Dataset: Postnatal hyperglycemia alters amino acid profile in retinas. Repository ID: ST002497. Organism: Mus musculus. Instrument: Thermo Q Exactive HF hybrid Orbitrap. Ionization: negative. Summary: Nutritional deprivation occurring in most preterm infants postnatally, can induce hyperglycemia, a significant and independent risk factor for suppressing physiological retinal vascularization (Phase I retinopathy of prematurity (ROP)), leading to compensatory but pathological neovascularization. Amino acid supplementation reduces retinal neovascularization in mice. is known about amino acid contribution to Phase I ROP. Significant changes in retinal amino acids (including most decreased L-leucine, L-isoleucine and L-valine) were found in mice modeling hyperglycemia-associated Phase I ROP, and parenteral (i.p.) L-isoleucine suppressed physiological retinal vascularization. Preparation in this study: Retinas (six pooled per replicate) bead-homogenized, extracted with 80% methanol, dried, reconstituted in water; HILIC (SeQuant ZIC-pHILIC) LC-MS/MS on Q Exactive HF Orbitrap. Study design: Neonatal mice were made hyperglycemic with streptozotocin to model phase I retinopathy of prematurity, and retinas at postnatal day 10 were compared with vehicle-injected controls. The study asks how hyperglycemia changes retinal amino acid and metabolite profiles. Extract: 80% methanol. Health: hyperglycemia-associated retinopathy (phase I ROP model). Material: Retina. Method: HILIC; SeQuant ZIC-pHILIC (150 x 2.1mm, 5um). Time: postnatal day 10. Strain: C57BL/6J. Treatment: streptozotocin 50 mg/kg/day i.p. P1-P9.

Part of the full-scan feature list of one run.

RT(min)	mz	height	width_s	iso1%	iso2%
8.27	331.028	2.7e4	16	-	-
8.27	196.866	2.3e4	59	-	-
8.27	205.832	1.9e4	10	-	-
8.27	359.038	1.8e4	19	-	-
8.29	347.073	5.5e4	14	-	-
8.29	468.150	2.5e4	11	26	-
8.29	158.045	2.1e4	12	-	-
8.29	203.833	2.1e4	22	-	-
8.29	490.132	1.8e4	11	-	-
8.32	105.935	1.7e5	60	-	-
8.32	127.075	3.8e4	18	-	-
8.34	71.013	1.4e5	54	-	-
8.34	243.146	6.0e4	15	13	-
8.34	184.967	2.5e4	45	-	-
8.34	199.037	2.3e4	17	-	-
8.36	194.939	3.2e4	25	-	-
8.36	166.956	2.9e4	43	-	-
8.36	243.075	2.1e4	14	-	-
8.39	264.060	1.2e5	16	8	-
8.39	326.060	5.3e4	16	-	-
8.39	108.995	2.2e4	14	-	-
8.39	150.992	2.0e4	17	-	-
8.39	485.164	1.9e4	11	-	-
8.39	301.023	1.8e4	13	-	-
8.41	304.052	6.2e4	14	-	-
8.41	325.042	4.4e4	14	-	-
8.41	162.959	3.6e4	41	-	-
8.41	255.018	3.1e4	19	-	-
8.41	507.145	1.9e4	11	-	-
8.41	370.024	1.8e4	14	-	-
8.43	145.051	6.2e4	13	-	-
8.43	177.033	5.5e4	28	-	-
8.43	222.098	5.1e4	20	11	-
8.43	152.022	4.3e4	15	-	-
8.43	131.035	4.2e4	13	-	-
8.43	108.019	3.9e4	17	-	-
8.43	148.050	3.5e4	14	-	-
8.43	303.059	3.5e4	12	-	-
8.43	214.021	3.2e4	14	-	-
8.43	122.035	2.8e4	14	-	-
8.43	369.061	2.1e4	33	-	-
8.43	177.077	2.0e4	18	-	-
8.43	194.990	1.9e4	40	-	-
8.43	235.008	1.9e4	15	-	-
8.46	134.027	4.7e4	13	-	-
8.46	188.938	3.5e4	25	-	-
8.46	159.066	2.4e4	9	-	-
8.46	213.000	2.4e4	15	-	-
8.46	175.062	2.0e4	7	-	-
8.46	175.024	1.8e4	25	-	-
8.48	187.097	1.2e5	15	9	-
8.48	347.025	7.1e4	25	18	-
8.48	185.092	5.6e4	17	-	-
8.48	228.993	5.6e4	24	-	-
8.48	265.044	4.0e4	15	-	-
8.48	415.109	2.4e4	11	-	-
8.48	156.942	2.1e4	42	-	-
8.51	195.044	9.1e4	18	7	6
8.51	365.036	6.2e4	58	-	-
8.51	121.051	3.3e4	15	-	-
8.51	395.095	3.2e4	13	-	-
8.51	393.128	3.1e4	13	-	-
8.51	150.991	3.0e4	20	-	-
8.51	343.053	2.8e4	20	-	-
8.51	417.078	2.8e4	13	-	-
8.51	384.060	2.0e4	21	-	-
8.53	153.029	7.3e4	17	-	-
8.53	327.044	2.1e4	15	-	-
8.55	94.996	3.3e4	9	-	-
8.55	416.094	2.8e4	21	-	-
8.55	210.076	2.6e4	17	-	-
8.55	89.039	2.6e4	8	-	-
8.57	91.039	3.1e4	8	-	-
8.59	76.969	1.2e5	257	-	-
8.59	784.151	3.8e4	15	30	-
8.59	157.049	2.3e4	15	-	-
8.59	299.052	2.2e4	16	-	-
8.62	190.972	3.9e4	16	-	-
8.62	324.058	3.7e4	18	18	-
8.62	191.067	3.5e4	8	-	-
8.62	435.089	2.9e4	16	25	-
8.62	236.059	2.6e4	15	-	-
8.62	391.571	1.9e4	18	-	-
8.62	346.040	1.9e4	22	-	-
8.64	81.045	9.4e4	19	-	-
8.64	345.055	9.3e4	13	-	-
8.64	125.034	6.5e4	16	-	-
8.64	159.029	5.0e4	19	-	-
8.64	364.051	2.6e4	27	-	-
8.64	205.999	2.1e4	19	-	-
8.66	301.091	1.4e5	13	12	-
8.66	151.038	9.1e4	16	-	-
8.66	364.984	1.9e4	18	-	-
8.66	317.062	1.8e4	15	-	-
8.68	212.016	1.5e5	22	6	-
8.68	294.993	1.2e5	23	-	-
8.68	150.074	5.5e4	9	-	-
8.68	94.996	3.6e4	9	-	-
8.68	93.018	3.2e4	9	-	-
8.68	496.105	2.8e4	12	-	-
